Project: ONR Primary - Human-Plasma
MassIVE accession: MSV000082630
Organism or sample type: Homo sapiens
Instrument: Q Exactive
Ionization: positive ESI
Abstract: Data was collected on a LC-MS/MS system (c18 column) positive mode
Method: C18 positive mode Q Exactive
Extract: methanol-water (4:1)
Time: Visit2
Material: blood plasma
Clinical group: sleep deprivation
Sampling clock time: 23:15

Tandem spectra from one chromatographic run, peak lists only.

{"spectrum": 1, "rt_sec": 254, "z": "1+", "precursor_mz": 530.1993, "ions": [[443.141, 100], [172.943, 51], [425.130, 42], [190.953, 39], [154.932, 13], [407.118, 13], [195.959, 12], [213.969, 11], [444.145, 9], [465.362, 8], [236.868, 7], [457.036, 7], [345.172, 7], [347.020, 7], [321.147, 7], [64.942, 5]]}

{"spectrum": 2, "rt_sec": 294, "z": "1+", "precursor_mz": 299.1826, "ions": [[299.182, 100], [271.144, 11], [221.878, 6], [62.916, 5]]}

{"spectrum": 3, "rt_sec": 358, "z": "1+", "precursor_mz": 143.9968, "ions": [[121.966, 100], [79.018, 72], [88.023, 48], [122.019, 36], [84.960, 35], [62.929, 14], [103.955, 11], [70.013, 10], [56.965, 9], [60.958, 8], [102.970, 8], [120.965, 7], [120.024, 7], [97.007, 6]]}

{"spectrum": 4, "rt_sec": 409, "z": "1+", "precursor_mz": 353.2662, "ions": [[353.267, 100], [230.138, 12], [213.932, 3], [335.866, 3], [122.119, 3], [311.893, 3], [80.948, 3]]}

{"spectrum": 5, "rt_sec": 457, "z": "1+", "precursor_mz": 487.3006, "ions": [[375.172, 100], [319.109, 56], [263.047, 46], [57.070, 36], [451.300, 22], [431.233, 13], [376.177, 4], [320.113, 3], [263.021, 3], [452.305, 2]]}

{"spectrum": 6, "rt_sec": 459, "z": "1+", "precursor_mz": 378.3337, "ions": [[378.334, 100], [116.071, 15], [64.110, 3], [154.274, 3], [113.368, 3], [114.805, 3], [81.544, 3]]}

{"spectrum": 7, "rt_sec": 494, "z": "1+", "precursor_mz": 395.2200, "ions": [[331.177, 100], [189.005, 94], [174.989, 83], [173.010, 61], [349.188, 51], [177.005, 42], [158.995, 40], [116.972, 28], [330.180, 26], [185.011, 26], [145.016, 23], [203.021, 22], [116.984, 22], [313.167, 22], [187.026, 21], [170.995, 20], [209.083, 18], [191.021, 17]]}

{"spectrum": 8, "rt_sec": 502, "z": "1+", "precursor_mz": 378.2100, "ions": [[337.182, 100], [355.193, 93], [335.165, 60], [353.177, 18], [333.150, 17], [90.947, 7], [356.195, 5], [338.184, 5], [76.996, 4], [257.083, 4], [336.171, 4], [72.937, 4], [242.257, 4]]}

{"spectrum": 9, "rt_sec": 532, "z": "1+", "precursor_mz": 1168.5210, "ions": [[297.122, 100], [299.139, 66], [584.259, 25], [583.255, 23], [298.125, 10], [695.633, 7], [551.843, 6], [337.756, 6], [84.931, 6], [63.087, 4], [55.005, 4]]}

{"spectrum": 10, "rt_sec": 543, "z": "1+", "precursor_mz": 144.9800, "ions": [[121.966, 100], [62.929, 19], [103.955, 11], [144.982, 4], [120.965, 3]]}

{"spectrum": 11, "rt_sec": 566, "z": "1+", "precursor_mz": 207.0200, "ions": [[115.964, 100], [133.974, 36], [184.001, 11], [165.113, 8], [165.991, 7], [156.990, 4], [116.971, 2], [124.086, 2], [148.087, 2]]}

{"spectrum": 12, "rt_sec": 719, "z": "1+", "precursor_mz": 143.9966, "ions": [[79.018, 100], [88.023, 68], [84.960, 59], [121.966, 58], [122.019, 30], [120.965, 16], [70.013, 15], [102.970, 12], [56.965, 12], [62.929, 10], [120.024, 8], [120.981, 7], [60.958, 7], [103.955, 5], [97.008, 5], [97.028, 4], [61.928, 3], [98.096, 2]]}

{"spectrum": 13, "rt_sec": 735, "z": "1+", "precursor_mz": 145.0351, "ions": [[122.019, 100], [121.966, 27], [84.960, 15], [97.008, 10], [62.929, 4], [102.970, 3], [103.955, 3], [104.008, 2]]}
